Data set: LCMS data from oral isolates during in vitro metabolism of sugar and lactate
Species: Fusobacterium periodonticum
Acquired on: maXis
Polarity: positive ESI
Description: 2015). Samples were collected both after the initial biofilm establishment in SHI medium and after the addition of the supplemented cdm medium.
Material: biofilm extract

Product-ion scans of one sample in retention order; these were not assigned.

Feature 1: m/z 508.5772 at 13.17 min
Top [70-100%] at m/z 508.5798.
Mid [10-30%] at m/z 265.1513, 506.5612.
Low [0-10%] at m/z 169.0732, 171.0665, 270.9774, 355.1097, 373.2321, 467.3463, 468.3665.

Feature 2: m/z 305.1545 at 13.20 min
Top [70-100%] at m/z 305.1568.
Low [0-10%] at m/z 145.1041.

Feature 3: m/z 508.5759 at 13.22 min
Top [70-100%] at m/z 508.5798.
Low [0-10%] at m/z 176.0796, 209.0671, 226.9476, 256.2917, 311.9208, 313.0219, 314.2414, 381.3305, 465.3304.

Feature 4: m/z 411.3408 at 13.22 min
Top [70-100%] at m/z 411.3438.
Mid [10-30%] at m/z 135.0085, 264.2737, 270.9904, 378.2975.
Low [0-10%] at m/z 137.1280, 293.3106, 366.9644, 408.3285, 409.4352.

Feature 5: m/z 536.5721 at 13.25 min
Top [70-100%] at m/z 536.5764.
Mid [10-30%] at m/z 495.3003, 496.2988.
Low [0-10%] at m/z 252.2677, 270.3127, 284.2886, 360.3315, 533.9683, 534.4487, 535.0588.

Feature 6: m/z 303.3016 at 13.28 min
Top [70-100%] at m/z 254.9329, 260.2801, 271.1246, 301.1367, 301.1989.
High [30-70%] at m/z 227.1089, 301.2887.

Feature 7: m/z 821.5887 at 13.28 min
Top [70-100%] at m/z 821.5966.
Mid [10-30%] at m/z 120.9662, 184.0723, 338.3416, 360.3229, 480.3464, 481.3528, 483.3500, 496.3241, 750.5475.

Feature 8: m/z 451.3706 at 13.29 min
Top [70-100%] at m/z 451.3754.
Mid [10-30%] at m/z 449.3372.
Low [0-10%] at m/z 109.1039, 173.1315, 246.1161, 268.2125, 409.3181, 413.2597, 413.2979, 440.3118.

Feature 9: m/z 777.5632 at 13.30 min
Top [70-100%] at m/z 777.5699.
Mid [10-30%] at m/z 248.1341, 447.3094, 489.3662, 642.1483, 642.8411, 773.5611, 774.5355, 774.6163, 775.5963.

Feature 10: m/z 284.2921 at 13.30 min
Top [70-100%] at m/z 284.2943.
Low [0-10%] at m/z 98.1018, 154.1643, 156.9867, 165.0703, 240.2782, 243.8826, 266.2792, 267.2892, 282.2170.

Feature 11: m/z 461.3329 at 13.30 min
Top [70-100%] at m/z 461.3370.
High [30-70%] at m/z 459.3202.
Mid [10-30%] at m/z 123.0943, 158.9591, 200.9543, 226.9050, 243.9416, 245.9413, 270.9741, 324.8999.

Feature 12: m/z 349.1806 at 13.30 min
Top [70-100%] at m/z 349.1816.
Mid [10-30%] at m/z 184.0687.
Low [0-10%] at m/z 107.9676, 146.0958, 217.0346, 264.2638, 306.2419, 329.2370, 347.1585.

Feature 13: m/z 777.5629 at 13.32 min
Top [70-100%] at m/z 777.5666.
Mid [10-30%] at m/z 183.2174, 216.9217, 226.9539, 441.3062, 651.4460, 725.5671, 774.5236, 774.6225, 775.6110.

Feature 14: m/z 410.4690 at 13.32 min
Top [70-100%] at m/z 410.4726.
Mid [10-30%] at m/z 122.0961, 141.1658, 185.0748, 213.1700, 214.2494, 216.9202, 267.2648, 271.9837, 361.1844.

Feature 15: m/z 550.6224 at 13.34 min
Top [70-100%] at m/z 550.6281.
Low [0-10%] at m/z 135.0018, 158.9655, 215.1449, 277.1483, 284.2504, 322.3189, 329.1724, 343.2319, 547.4863.

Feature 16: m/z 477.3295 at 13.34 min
Top [70-100%] at m/z 475.3248, 477.3306.
Mid [10-30%] at m/z 134.9969, 164.9324, 200.9528, 270.9755, 331.9586, 435.3276, 475.2659, 475.3679.

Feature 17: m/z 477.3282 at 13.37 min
Top [70-100%] at m/z 477.3342.
High [30-70%] at m/z 475.3251.
Mid [10-30%] at m/z 150.1288, 227.1033, 289.1775, 435.3219, 435.3654, 448.3253, 457.2906, 460.4070.

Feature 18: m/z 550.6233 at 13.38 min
Top [70-100%] at m/z 550.6250.
Mid [10-30%] at m/z 243.9390, 283.2416, 287.9705, 298.3485, 354.8962, 511.2893, 547.3733.
Low [0-10%] at m/z 284.2976, 286.2304.

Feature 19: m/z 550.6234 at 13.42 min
Top [70-100%] at m/z 550.6307.
Mid [10-30%] at m/z 226.9533, 285.2178, 299.3508, 479.3360.
Low [0-10%] at m/z 275.1542, 298.3553, 347.3000, 508.5434, 548.5350.

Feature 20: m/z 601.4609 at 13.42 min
Top [70-100%] at m/z 601.4650.
High [30-70%] at m/z 599.4840.
Mid [10-30%] at m/z 147.1178, 268.9404, 271.9742, 303.2303, 315.1562, 317.1959, 545.3792, 599.4284.

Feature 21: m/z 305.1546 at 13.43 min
Top [70-100%] at m/z 305.1575.
Mid [10-30%] at m/z 280.2551.
Low [0-10%] at m/z 178.9009, 212.2358, 216.8650, 216.9236, 245.0001, 289.1876, 292.1396, 303.1921.

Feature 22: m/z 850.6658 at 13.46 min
Top [70-100%] at m/z 189.1375, 850.6714.
Mid [10-30%] at m/z 150.1252, 187.0876, 310.9377, 535.3585, 684.6462, 685.6495, 748.5331, 806.0966.

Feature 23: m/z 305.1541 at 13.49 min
Top [70-100%] at m/z 305.1575.
Mid [10-30%] at m/z 302.1844.
Low [0-10%] at m/z 262.1718, 264.1639, 303.1020.

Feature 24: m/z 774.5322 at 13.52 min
Top [70-100%] at m/z 774.5392.
Mid [10-30%] at m/z 124.9331, 158.9630, 215.1536, 226.9534, 362.9192, 420.8825, 540.9583, 637.9647, 640.9138.

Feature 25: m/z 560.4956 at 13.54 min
Top [70-100%] at m/z 560.5009.
High [30-70%] at m/z 558.5594.
Low [0-10%] at m/z 150.1335, 200.9572, 226.9471, 266.2834, 354.9146, 357.0474, 404.9213, 558.7852.

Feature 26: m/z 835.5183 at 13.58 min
Top [70-100%] at m/z 173.0783.
Low [0-10%] at m/z 146.9816, 174.0817, 176.1505, 649.5220, 652.5952, 685.4265, 686.4396, 832.5806, 833.5940.

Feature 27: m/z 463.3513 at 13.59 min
Top [70-100%] at m/z 463.3536.
Mid [10-30%] at m/z 242.2849, 461.3401.
Low [0-10%] at m/z 200.9498, 214.2525, 270.9840, 340.3545, 397.0821, 403.3488, 443.8102.

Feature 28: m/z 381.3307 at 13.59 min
Top [70-100%] at m/z 381.3331.
Low [0-10%] at m/z 107.9716, 150.1237, 158.9680, 226.9525, 243.9421, 253.8728, 296.8592, 354.9554, 379.2928.

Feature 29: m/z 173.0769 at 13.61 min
Top [70-100%] at m/z 173.0774.
Mid [10-30%] at m/z 135.1043, 146.0815, 160.1032.
Low [0-10%] at m/z 158.0934, 171.0846.

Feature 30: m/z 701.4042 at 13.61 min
Top [70-100%] at m/z 563.5400.
High [30-70%] at m/z 184.0735.
Mid [10-30%] at m/z 308.3012, 564.5494, 685.4402, 701.4092.
Low [0-10%] at m/z 226.9482, 285.2377, 465.3004, 566.8920.

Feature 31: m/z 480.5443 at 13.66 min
Top [70-100%] at m/z 480.5461.
Mid [10-30%] at m/z 135.0032, 228.2333, 256.2652, 256.2975, 257.2713, 359.3270, 461.3379, 477.3690, 478.3411.

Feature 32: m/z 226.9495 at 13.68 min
Top [70-100%] at m/z 98.9575, 142.1563, 143.9631, 170.1231, 184.1053, 185.2064, 197.1110, 213.1328, 225.1283.
High [30-70%] at m/z 156.0808.

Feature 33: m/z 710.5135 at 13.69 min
Top [70-100%] at m/z 495.2622, 663.4548, 708.5133.
High [30-70%] at m/z 173.0760, 439.1984, 440.2057, 551.3312, 552.3365, 664.4498.
Mid [10-30%] at m/z 497.2765.

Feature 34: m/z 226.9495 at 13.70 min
Top [70-100%] at m/z 158.9746, 185.1124, 211.1207.
High [30-70%] at m/z 114.9618, 115.0984, 143.9556, 154.0556, 169.0911, 198.1122, 208.1757.

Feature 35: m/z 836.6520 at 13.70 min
Top [70-100%] at m/z 173.0778.
High [30-70%] at m/z 836.6589.
Mid [10-30%] at m/z 174.0800, 184.0730, 652.5930.
Low [0-10%] at m/z 146.9824, 217.1059, 226.9483, 774.5396, 833.6385.

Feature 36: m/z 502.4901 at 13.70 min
Top [70-100%] at m/z 463.3520.
High [30-70%] at m/z 502.4934.
Mid [10-30%] at m/z 136.0371, 226.9518, 459.3221, 460.3218, 461.3357, 461.4360, 464.3556, 500.5114.

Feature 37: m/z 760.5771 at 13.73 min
Top [70-100%] at m/z 184.0717.
High [30-70%] at m/z 756.9844, 757.4823, 757.5520, 760.5822.
Mid [10-30%] at m/z 158.9643, 226.9525, 244.9718, 756.4995, 756.5514.

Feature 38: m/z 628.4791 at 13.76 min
Top [70-100%] at m/z 560.5012.
Mid [10-30%] at m/z 150.1260, 561.5061, 562.5097.
Low [0-10%] at m/z 135.1057, 152.1375, 190.9263, 325.1821, 561.5886, 626.4282.

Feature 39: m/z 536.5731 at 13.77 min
Top [70-100%] at m/z 264.2683.
High [30-70%] at m/z 520.5089, 536.5767.
Mid [10-30%] at m/z 252.2680, 265.2696, 521.5106.
Low [0-10%] at m/z 282.2797, 284.2952, 499.2823, 502.4977.

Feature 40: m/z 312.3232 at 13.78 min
Top [70-100%] at m/z 312.3247.
Mid [10-30%] at m/z 107.9657, 175.9493, 227.9585, 243.9451, 256.2537, 269.2961, 274.2536, 296.2974, 310.1239.

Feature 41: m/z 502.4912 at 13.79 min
Top [70-100%] at m/z 502.4945.
Mid [10-30%] at m/z 461.3376, 463.3542, 464.3576, 500.5204.
Low [0-10%] at m/z 459.3245, 460.3263, 462.3417, 465.3648, 500.1848.

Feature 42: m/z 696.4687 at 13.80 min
Top [70-100%] at m/z 560.5010.
High [30-70%] at m/z 561.5042.
Mid [10-30%] at m/z 562.5037.
Low [0-10%] at m/z 136.1111, 150.1317, 226.2191, 226.9441, 603.5358, 693.4651, 693.5374.

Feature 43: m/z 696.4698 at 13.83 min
Top [70-100%] at m/z 560.4991.
Mid [10-30%] at m/z 311.3014, 561.5046, 562.5017, 693.4452, 693.4778.
Low [0-10%] at m/z 128.9545, 185.0920, 237.1850, 264.2673.

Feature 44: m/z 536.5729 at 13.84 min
Top [70-100%] at m/z 264.2683, 536.5777.
High [30-70%] at m/z 520.5089.
Mid [10-30%] at m/z 252.2689, 265.2684, 282.2789, 521.5113.
Low [0-10%] at m/z 266.2717, 284.2946, 502.5033.

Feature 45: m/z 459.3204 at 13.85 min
Top [70-100%] at m/z 457.3238, 459.3237.
High [30-70%] at m/z 147.0045, 226.9475, 245.1101, 323.1847, 393.2137, 419.3413, 456.7250, 457.3600.

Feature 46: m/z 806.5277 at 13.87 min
Top [70-100%] at m/z 738.5493, 739.5536.
Mid [10-30%] at m/z 135.0031, 150.1271, 175.1356, 184.0673, 736.5635, 740.5519, 741.5195, 760.5476.

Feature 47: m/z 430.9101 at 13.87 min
Top [70-100%] at m/z 226.9529.
Mid [10-30%] at m/z 134.9993, 155.1050, 158.9674, 189.0581, 227.9498, 274.2668, 294.9368, 428.2169, 429.0060.

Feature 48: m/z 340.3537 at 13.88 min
Top [70-100%] at m/z 340.3573.
Mid [10-30%] at m/z 135.0000.
Low [0-10%] at m/z 109.0998, 146.0647, 150.1311, 151.1277, 187.1881, 189.0662, 203.0587, 338.3125.

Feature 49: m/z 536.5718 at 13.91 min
Top [70-100%] at m/z 536.5779.
Mid [10-30%] at m/z 264.2691, 284.2940.
Low [0-10%] at m/z 265.9652, 282.2764, 285.2943, 319.0222, 472.9646, 493.7869, 520.5085.

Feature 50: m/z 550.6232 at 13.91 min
Top [70-100%] at m/z 550.6258.
Mid [10-30%] at m/z 324.2972, 508.5367.
Low [0-10%] at m/z 171.0768, 243.1187, 345.9139, 414.9586, 547.3441, 547.4000, 548.4217.

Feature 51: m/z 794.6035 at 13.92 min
Top [70-100%] at m/z 794.6083.
Mid [10-30%] at m/z 97.1011, 134.9992, 135.1102, 136.1104, 217.1063, 226.9506, 365.1367, 419.2346, 536.5743.

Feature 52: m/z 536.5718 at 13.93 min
Top [70-100%] at m/z 536.5750.
Mid [10-30%] at m/z 264.2677, 284.2960.
Low [0-10%] at m/z 180.1742, 194.0102, 210.1214, 252.2834, 265.9636, 270.3159, 270.9726.

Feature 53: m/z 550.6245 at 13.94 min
Top [70-100%] at m/z 550.6277.
Mid [10-30%] at m/z 497.2745, 508.5404.
Low [0-10%] at m/z 205.1573, 217.9388, 270.2755, 307.1099, 324.2925, 446.3589, 548.6214.

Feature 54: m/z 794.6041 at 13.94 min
Top [70-100%] at m/z 794.6140.
Mid [10-30%] at m/z 136.1081, 173.1237, 216.9175, 217.1073, 226.9538, 421.9161, 457.2730, 791.5049, 791.6007.

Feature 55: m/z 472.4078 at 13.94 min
Top [70-100%] at m/z 472.4098.
Mid [10-30%] at m/z 135.0024.
Low [0-10%] at m/z 129.9875, 200.9508, 336.9276, 337.0033, 404.9133, 433.3407, 446.1487, 469.5451.

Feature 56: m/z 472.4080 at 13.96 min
Top [70-100%] at m/z 472.4117.
Mid [10-30%] at m/z 134.9993, 200.9485, 270.9767, 469.5390.
Low [0-10%] at m/z 129.9872, 160.1119, 226.9483, 265.9557, 336.9305.

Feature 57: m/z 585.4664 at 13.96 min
Top [70-100%] at m/z 585.4676.
Mid [10-30%] at m/z 158.9640, 177.9518, 311.9280, 583.3868.
Low [0-10%] at m/z 129.9826, 200.9602, 246.1290, 451.4742, 583.4742.

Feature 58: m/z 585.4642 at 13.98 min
Top [70-100%] at m/z 585.4695.
Mid [10-30%] at m/z 135.0015, 304.9831, 339.1555, 380.9776, 447.9044, 451.3434, 519.4628, 583.4047, 583.4734.

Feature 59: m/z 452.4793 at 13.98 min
Top [70-100%] at m/z 452.4832.
Mid [10-30%] at m/z 228.2308, 403.9173.
Low [0-10%] at m/z 134.9971, 135.1174, 199.0717, 201.2031, 315.0028, 340.3551, 449.3584.

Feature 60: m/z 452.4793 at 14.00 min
Top [70-100%] at m/z 452.4831.
Mid [10-30%] at m/z 228.2342.
Low [0-10%] at m/z 95.0840, 145.1020, 229.2336, 256.2619, 260.9532, 314.9974, 325.2955, 414.2624.
